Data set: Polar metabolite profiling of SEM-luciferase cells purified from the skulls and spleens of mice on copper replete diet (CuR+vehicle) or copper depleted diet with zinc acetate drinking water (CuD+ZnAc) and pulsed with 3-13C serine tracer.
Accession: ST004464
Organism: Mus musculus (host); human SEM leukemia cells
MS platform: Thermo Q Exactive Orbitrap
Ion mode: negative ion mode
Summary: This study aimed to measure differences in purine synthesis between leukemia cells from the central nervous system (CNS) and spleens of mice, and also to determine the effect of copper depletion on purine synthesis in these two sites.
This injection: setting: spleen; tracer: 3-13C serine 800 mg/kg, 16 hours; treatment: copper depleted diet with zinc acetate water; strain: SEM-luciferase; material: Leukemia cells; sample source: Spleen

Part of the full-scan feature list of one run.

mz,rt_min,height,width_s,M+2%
333.047,11.68,4.9e6,27,-
154.015,11.70,3.8e7,16,1
216.015,11.70,1.4e7,18,2
123.009,11.72,6.7e6,15,-
191.020,11.80,2.4e7,17,1
155.993,11.80,6.0e6,23,-
197.980,11.94,4.7e6,20,-
153.997,11.98,4.6e8,21,5
106.996,11.98,1.1e8,21,-
123.999,11.98,5.9e7,20,-
108.992,11.98,5.3e6,20,-
197.987,12.02,1.0e9,20,5
110.991,12.02,1.4e7,13,-
122.991,12.02,9.0e6,17,21
135.030,12.02,6.0e6,16,-
198.986,12.02,5.4e6,19,-
138.986,12.02,4.6e6,19,-
151.994,12.02,3.5e6,20,-
213.982,12.03,2.6e7,26,5
152.989,12.03,1.1e7,17,-
136.994,12.03,6.4e6,21,-
458.904,12.03,3.6e6,34,-
129.020,12.05,1.1e7,21,-
108.000,12.05,6.9e6,21,-
125.002,12.05,3.7e6,21,-
168.984,12.05,3.5e6,17,-
94.981,12.15,1.1e7,7,-
111.009,12.15,5.4e6,57,-
129.020,12.17,2.1e7,8,-
173.010,12.17,1.9e7,15,-
135.030,12.27,6.2e6,13,-
111.009,12.31,4.3e6,29,-
128.036,12.35,7.4e6,33,-
175.025,12.48,3.3e7,8,-
129.020,12.48,7.6e6,11,-
135.030,12.48,5.8e6,11,-
94.981,12.50,1.1e7,50,-
216.015,12.50,1.1e7,32,-
116.983,12.60,1.9e7,21,-
198.005,12.66,1.6e7,62,1
